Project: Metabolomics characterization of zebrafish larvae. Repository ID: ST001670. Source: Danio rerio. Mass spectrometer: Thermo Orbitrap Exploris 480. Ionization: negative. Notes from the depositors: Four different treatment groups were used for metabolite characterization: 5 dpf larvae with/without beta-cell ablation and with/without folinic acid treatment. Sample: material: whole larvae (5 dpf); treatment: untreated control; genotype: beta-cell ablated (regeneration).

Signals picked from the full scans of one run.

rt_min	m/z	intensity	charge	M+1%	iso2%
7.60	809.808	6.5e4	-	-	-
7.60	301.484	5.4e4	-	-	-
7.60	219.978	4.9e4	-	-	-
7.61	521.983	5.6e5	1	14	-
7.61	102.056	3.6e5	-	-	-
7.61	442.017	2.9e5	1	14	-
7.61	77.028	2.5e5	-	-	-
7.61	537.002	2.4e5	-	-	-
7.61	196.895	2.4e5	-	-	-
7.61	173.009	1.8e5	-	-	-
7.61	810.309	1.7e5	2	141	-
7.61	457.036	1.3e5	-	-	-
7.61	289.115	1.1e5	-	-	-
7.61	334.437	1.1e5	-	-	-
7.61	226.128	8.1e4	-	-	-
7.61	232.014	5.7e4	-	-	-
7.61	536.000	4.9e4	-	-	-
7.62	123.061	4.2e5	-	-	-
7.62	216.028	3.6e5	-	-	-
7.62	285.972	7.3e4	-	-	-
7.62	96.974	6.9e4	-	-	-
7.62	170.013	6.0e4	-	-	-
7.62	194.937	5.1e4	-	-	-
7.63	102.056	3.9e5	-	-	-
7.63	111.009	3.5e5	-	-	-
7.63	331.128	2.8e5	-	-	-
7.63	375.154	2.2e5	1	11	-
7.63	397.115	1.0e5	-	-	-
7.63	147.030	8.6e4	-	-	-
7.63	452.049	8.2e4	-	-	-
7.63	221.038	6.0e4	-	-	-
7.63	381.042	5.7e4	-	-	-
7.65	894.346	3.9e5	2	133	-
7.65	180.095	3.2e5	-	-	-
7.65	439.097	2.8e5	1	28	13
7.65	181.107	2.1e5	-	-	-
7.65	189.088	1.9e5	-	-	-
7.65	280.088	1.3e5	-	-	-
7.65	452.121	9.9e4	-	-	-
7.65	389.168	6.7e4	-	-	-
7.65	303.095	6.3e4	-	-	-
7.65	457.132	5.2e4	-	-	-
7.66	893.342	1.2e5	2	171	-
7.66	134.018	8.0e4	-	-	-
7.67	365.134	2.1e5	-	-	-
7.67	175.072	9.4e4	-	-	-
7.67	187.109	5.1e4	-	-	-
7.68	128.035	4.0e5	-	-	-
7.68	402.165	3.3e5	1	14	-
7.68	164.039	2.1e5	-	-	-
7.68	517.140	5.3e4	-	-	-
7.68	182.085	5.3e4	-	-	-
7.69	120.032	3.0e5	-	-	-
7.69	250.050	2.0e5	-	-	-
7.69	518.143	1.8e5	-	-	-
7.69	286.081	1.5e5	-	-	-
7.69	341.109	1.4e5	-	-	-
7.69	265.075	8.7e4	-	-	-
7.69	125.036	8.6e4	-	-	-
7.69	213.049	6.8e4	-	-	-
7.70	137.028	5.5e5	-	-	-
7.70	291.131	4.8e5	-	-	-
7.70	109.041	3.0e5	-	-	-
7.70	438.105	2.6e5	-	-	-
7.70	151.069	2.3e5	-	-	-
7.70	146.059	2.2e5	-	-	-
7.70	313.113	2.1e5	-	-	-
7.70	265.021	1.9e5	-	-	-
7.70	134.062	1.5e5	-	-	-
7.70	408.206	1.3e5	-	-	-
7.70	280.995	1.3e5	-	-	-
7.70	329.087	1.2e5	-	-	-
7.70	298.142	8.8e4	-	-	-
7.70	403.195	6.7e4	-	-	-
7.70	182.059	6.7e4	-	-	-
7.70	301.117	6.6e4	-	-	-
7.70	332.104	5.9e4	-	-	-
7.70	487.178	5.5e4	-	-	-
7.71	373.209	6.6e4	-	-	-
7.71	303.051	6.3e4	-	-	-
7.71	378.013	5.4e4	-	-	-
7.71	101.072	5.3e4	-	-	-
7.72	228.064	5.6e5	-	-	-
7.72	312.026	1.7e5	-	-	-
7.72	220.062	1.3e5	-	-	-
7.72	335.139	5.9e4	-	-	-
7.72	339.113	4.8e4	-	-	-
7.74	255.139	8.3e4	-	-	-
7.74	211.109	6.8e4	-	-	-
7.74	383.115	6.1e4	-	-	-
7.76	837.848	7.9e4	2	105	-
7.76	272.086	5.5e4	-	-	-
7.76	202.090	5.4e4	-	-	-
7.77	119.035	3.7e5	1	6	-
7.78	174.088	5.3e5	1	7	-
7.78	648.268	4.2e5	1	9	-
7.78	647.766	2.7e5	-	-	-
7.78	202.012	2.4e5	-	-	-
7.78	137.054	2.3e5	-	-	-
7.78	265.056	2.1e5	-	-	-
7.78	678.279	1.7e5	-	-	-
7.78	287.101	1.7e5	-	-	-
7.78	179.038	1.5e5	-	-	-
7.78	108.042	1.3e5	-	-	-
7.78	113.036	1.2e5	-	-	-
7.78	272.065	1.1e5	-	-	-
7.78	671.272	9.5e4	-	-	-
7.78	161.057	8.0e4	-	-	-
7.78	697.256	7.8e4	-	-	-
7.78	114.020	7.6e4	-	-	-
7.78	314.112	6.3e4	-	-	-
7.78	186.038	6.1e4	-	-	-
7.79	229.023	2.5e5	-	-	-
7.79	374.075	1.7e5	-	-	-
7.79	647.265	1.1e5	-	-	-
7.79	275.094	1.0e5	-	-	-
7.79	677.777	8.2e4	-	-	-
7.79	646.763	5.5e4	-	-	-
7.79	223.994	5.4e4	-	-	-
7.80	126.965	4.1e5	-	-	-
7.80	240.120	5.5e4	-	-	-
7.82	342.120	1.7e5	-	-	-
7.82	239.077	1.3e5	-	-	-
7.82	222.062	1.3e5	-	-	-
7.82	761.312	1.2e5	-	-	-
7.82	784.325	5.1e4	2	132	-
7.83	384.098	8.5e4	-	-	-
7.83	753.805	7.8e4	2	103	-
7.84	762.315	4.3e5	1	10	-
7.84	781.293	3.2e5	1	11	-
7.84	761.813	2.3e5	1	16	-
7.84	754.806	1.6e5	2	134	-
7.84	723.299	1.3e5	-	-	-
7.84	102.020	9.6e4	-	-	-
7.84	780.290	9.5e4	-	-	-
7.84	188.068	8.0e4	-	-	-
7.84	760.810	7.3e4	-	-	-
7.84	670.275	7.1e4	-	-	-
7.84	779.788	5.7e4	-	-	-
7.84	669.772	5.1e4	-	-	-
7.84	753.304	5.0e4	-	-	-
7.85	730.800	3.1e5	-	-	-
7.85	780.791	2.0e5	1	19	-
7.85	730.298	1.7e5	-	-	-
7.85	98.972	8.3e4	-	-	-
7.85	167.066	6.4e4	-	-	-
7.85	166.062	5.1e4	-	-	-
7.86	722.798	7.5e4	-	-	-
7.86	729.294	6.4e4	2	134	-
7.89	838.842	2.9e5	2	122	-
7.89	156.997	1.8e5	-	-	-
7.89	439.086	1.7e5	1	14	-
7.89	341.109	1.2e5	-	-	-
7.89	806.834	9.5e4	2	110	-
7.89	882.367	6.1e4	-	-	-
7.89	384.115	5.8e4	-	-	-
7.90	845.850	4.0e5	2	160	-
7.90	401.130	1.9e5	1	14	-
7.90	140.986	1.6e5	-	-	-
7.90	844.847	1.1e5	-	-	-
7.90	863.824	1.1e5	2	129	-
7.90	813.330	1.1e5	-	-	-
7.90	117.046	9.3e4	-	-	-
7.90	176.949	8.5e4	-	-	-
7.90	387.115	6.8e4	-	-	-
7.91	814.334	4.0e5	-	-	-
7.91	864.827	3.5e5	2	148	-
7.91	845.348	2.1e5	-	-	-
7.91	844.345	6.1e4	-	-	-
7.91	836.838	5.0e4	2	152	-
7.92	813.832	2.1e5	-	-	-
7.92	90.706	1.2e5	-	-	-
7.92	90.650	8.7e4	-	-	-
7.92	202.066	6.4e4	-	-	-
7.92	361.037	5.0e4	-	-	-
7.93	120.032	2.3e5	-	-	-
7.94	126.965	4.6e5	-	-	-
7.94	357.178	1.2e5	1	15	-
7.94	761.757	8.7e4	2	78	-
7.94	888.297	6.8e4	3	126	-
7.94	711.233	5.1e4	2	49	-
7.96	179.056	5.2e5	1	7	-
7.96	239.077	4.9e5	1	8	-
7.96	222.062	3.5e5	1	9	-
7.96	353.149	2.1e5	-	-	-
7.96	451.126	1.6e5	-	-	-
7.96	413.170	1.4e5	-	-	-
7.96	897.869	1.1e5	2	156	-
7.96	96.976	1.1e5	-	-	-
7.96	302.147	1.0e5	1	17	-
7.96	174.954	9.3e4	-	-	-
7.96	318.169	7.7e4	-	-	-
7.96	399.155	7.0e4	-	-	-
7.97	225.061	1.5e5	-	-	-
7.97	94.981	1.2e5	-	-	-
7.97	277.033	5.6e4	-	-	-
7.98	274.141	3.4e5	1	12	-
7.98	229.094	5.2e4	-	-	-
7.99	288.169	1.5e5	-	-	-
7.99	99.009	5.3e4	-	-	-
8.02	93.009	1.9e5	-	-	-
8.02	288.131	1.5e5	-	-	-
8.02	234.914	5.2e4	-	-	-
8.04	260.125	5.3e5	1	11	-
8.04	286.189	6.7e4	-	-	-
8.06	124.002	1.6e5	-	-	-
8.06	485.161	7.5e4	-	-	-
8.08	252.039	1.1e5	-	-	-
8.08	87.009	7.3e4	-	-	-
8.10	85.004	4.6e5	-	-	-
8.10	126.965	4.2e5	-	-	-
8.10	78.959	2.2e5	-	-	-
8.10	112.986	1.8e5	-	-	-
8.10	98.972	7.3e4	-	-	-
8.10	202.091	6.9e4	-	-	-
8.10	156.001	6.4e4	-	-	-
8.10	96.976	6.4e4	-	-	-
8.10	111.020	6.1e4	-	-	-
8.10	162.982	4.9e4	-	-	-
8.11	258.182	1.4e5	-	-	-
8.11	266.088	6.3e4	-	-	-
8.11	228.144	5.3e4	-	-	-
8.12	239.115	8.5e4	-	-	-
8.15	222.135	1.6e5	1	14	-
8.15	116.929	1.4e5	-	-	-
8.15	205.119	5.2e4	-	-	-
8.16	106.041	1.2e5	-	-	-
8.16	98.025	7.7e4	-	-	-
8.16	208.119	4.9e4	-	-	-
8.16	91.030	4.8e4	-	-	-
8.17	83.025	1.9e5	-	-	-
8.17	109.041	6.1e4	-	-	-
8.18	120.032	1.6e5	-	-	-
8.19	106.041	1.4e5	-	-	-
8.21	195.051	4.2e5	-	-	-
8.21	244.093	2.7e5	-	-	-
8.21	119.035	2.4e5	-	-	-
8.21	267.079	1.0e5	-	-	-
8.21	247.093	7.7e4	-	-	-
8.21	343.074	7.5e4	-	-	-
8.21	243.090	6.1e4	-	-	-
8.21	337.001	5.6e4	-	-	-
8.22	197.102	3.8e5	-	-	-
8.22	220.088	1.7e5	-	-	-
8.22	243.042	1.5e5	1	10	-
8.22	296.083	1.3e5	-	-	-
8.22	319.037	1.1e5	-	-	-
8.22	197.109	5.7e4	-	-	-
8.23	196.099	7.4e4	-	-	-
8.23	318.065	4.9e4	-	-	-
8.24	97.041	5.8e4	-	-	-
8.27	272.173	5.0e4	-	-	-
8.28	109.986	5.9e4	-	-	-
8.29	85.004	5.5e5	-	-	-
8.30	85.004	4.2e5	-	-	-
8.32	78.959	1.5e5	-	-	-
8.32	260.136	5.0e4	-	-	-
8.34	689.295	7.4e4	-	-	-
8.35	124.002	2.4e5	1	5	-
8.35	75.009	1.4e5	-	-	-
8.35	88.004	1.3e5	-	-	-
8.36	116.929	1.7e5	-	-	-
8.37	194.906	4.9e5	-	-	-
8.37	195.906	7.9e4	-	-	-
8.37	272.883	7.3e4	-	-	-
8.39	120.032	1.7e5	-	-	-
8.40	166.984	6.9e4	-	-	-
8.42	119.035	2.6e5	-	-	-
8.42	178.973	1.3e5	-	-	-
8.42	244.167	5.1e4	-	-	-
8.44	113.036	5.3e4	-	-	-
8.46	112.986	1.9e5	-	-	-
8.46	120.032	1.7e5	1	5	12
8.47	127.001	3.6e5	-	-	-
8.47	124.002	2.8e5	-	-	-
8.47	196.994	7.8e4	-	-	-
8.47	202.090	5.1e4	-	-	-
8.50	112.986	1.6e5	-	-	-
8.50	274.152	6.7e4	-	-	-
8.51	172.958	3.3e5	-	-	-
8.57	121.030	2.0e5	-	-	-
8.57	75.009	1.5e5	-	-	-
8.57	98.025	1.4e5	-	-	-
8.59	112.986	2.0e5	-	-	-
8.62	116.929	1.4e5	-	-	-
8.63	124.002	2.5e5	-	-	-
8.63	680.290	7.7e4	-	-	-
8.63	246.146	7.7e4	1	12	-
8.66	85.004	4.5e5	-	-	-
8.66	83.025	1.7e5	-	-	-
8.66	103.015	1.3e5	-	-	-
8.67	764.326	1.2e5	1	12	-
8.67	93.021	1.0e5	-	-	-
8.67	763.825	6.8e4	1	16	-
8.67	223.020	5.7e4	-	-	-
8.68	119.035	2.5e5	-	-	-
8.68	124.002	2.3e5	-	-	-
8.68	75.009	1.7e5	-	-	-
8.68	794.337	5.0e4	-	-	-
8.69	85.004	3.8e5	-	-	-
8.73	126.965	3.8e5	-	-	-
8.73	120.032	1.8e5	-	-	-
8.76	112.986	1.5e5	-	-	-
8.77	85.004	4.3e5	-	-	-
8.77	93.009	2.5e5	-	-	-
8.78	75.009	2.6e5	-	-	-
8.79	202.090	5.2e4	-	-	-
8.82	83.025	1.6e5	-	-	-
8.85	126.965	4.5e5	-	-	-
8.85	120.032	1.8e5	-	-	-
8.87	116.929	1.5e5	-	-	-
8.89	121.030	2.0e5	-	-	-
8.91	124.002	3.0e5	-	-	-
8.92	232.925	5.5e4	-	-	-
8.94	121.030	2.2e5	-	-	-
8.94	78.959	1.0e5	-	-	-
8.94	232.979	8.2e4	-	-	-
8.96	236.953	7.5e4	-	-	-
8.96	99.006	5.6e4	-	-	-
8.98	85.004	4.6e5	-	-	-
8.98	75.009	2.5e5	-	-	-
8.98	98.025	1.6e5	-	-	-
8.98	88.004	1.1e5	-	-	-
8.98	117.019	6.6e4	-	-	-
8.99	124.002	2.0e5	-	-	-
8.99	112.986	1.7e5	-	-	-
9.01	216.135	5.0e4	-	-	-
9.02	83.025	2.7e5	-	-	-
9.02	106.041	1.3e5	-	-	-
9.02	202.091	6.6e4	-	-	-
9.02	92.025	6.0e4	-	-	-
9.04	202.066	6.0e4	-	-	-
9.06	194.947	1.9e5	-	-	-
9.06	294.903	5.0e4	-	-	-
9.07	75.009	2.5e5	-	-	-
9.07	84.009	5.7e4	-	-	-
9.07	117.019	5.2e4	-	-	-
9.09	392.880	6.5e4	-	-	-
9.10	126.965	4.8e5	-	-	-
9.10	85.004	4.8e5	-	-	-
9.10	121.016	5.5e4	-	-	-
9.11	518.909	6.3e4	-	-	-
9.11	135.042	5.9e4	-	-	-
9.11	130.958	5.5e4	-	-	-
9.11	772.770	5.4e4	-	-	-
9.11	341.932	5.0e4	-	-	-
9.12	338.969	6.0e4	-	-	-
9.14	604.830	6.3e4	-	-	-
9.15	310.935	4.3e5	-	-	-
9.15	125.960	3.9e5	-	-	-
9.15	119.035	3.6e5	-	-	-
9.15	129.955	1.9e5	-	-	-
9.15	226.937	1.9e5	-	-	-
9.15	326.912	1.8e5	-	-	-
9.15	408.875	1.2e5	-	-	-
9.15	312.933	1.1e5	-	-	-
9.15	506.852	1.0e5	-	-	-
9.15	492.873	1.0e5	-	-	-
9.15	296.919	9.8e4	-	-	-
9.15	827.814	9.4e4	-	-	-
9.15	283.264	9.2e4	-	-	-
9.15	814.799	8.9e4	1	58	73
9.15	323.912	8.3e4	-	-	-
9.15	868.749	8.3e4	-	-	-
9.15	145.969	8.3e4	-	-	-
9.15	97.978	7.7e4	-	-	-
9.15	252.040	7.0e4	-	-	-
9.15	390.901	6.3e4	-	-	-
9.15	813.797	6.3e4	-	-	-
9.15	318.914	6.2e4	-	-	-
9.15	526.833	6.2e4	-	-	-
9.15	519.867	5.2e4	-	-	-
9.15	674.794	5.2e4	-	-	-
9.15	223.937	5.1e4	-	-	-
9.15	405.875	5.1e4	-	-	-
9.16	531.884	5.1e5	1	12	41
9.16	520.868	4.7e5	1	18	40
9.16	408.911	4.2e5	1	10	29
9.16	237.953	3.9e5	-	-	-
9.16	454.918	3.7e5	1	18	-
9.16	321.914	3.7e5	-	-	-
9.16	201.017	3.2e5	-	-	-
9.16	552.897	3.0e5	1	12	-
9.16	629.861	3.0e5	1	21	57
9.16	424.889	2.7e5	-	-	-
9.16	356.940	2.7e5	-	-	-
9.16	686.811	2.6e5	1	19	53
9.16	339.924	2.5e5	-	-	-
9.16	419.891	2.5e5	-	-	-
9.16	618.844	2.4e5	1	26	55
9.16	828.814	2.4e5	1	48	54
9.16	122.960	1.8e5	-	-	-
9.16	748.851	1.8e5	1	26	-
9.16	517.868	1.7e5	-	-	-
9.16	716.822	1.6e5	1	38	55
9.16	882.764	1.4e5	-	-	-
9.16	588.834	1.3e5	-	-	-
9.16	420.932	1.2e5	-	-	-
9.16	452.902	1.1e5	-	-	-
9.16	310.898	1.1e5	-	-	-
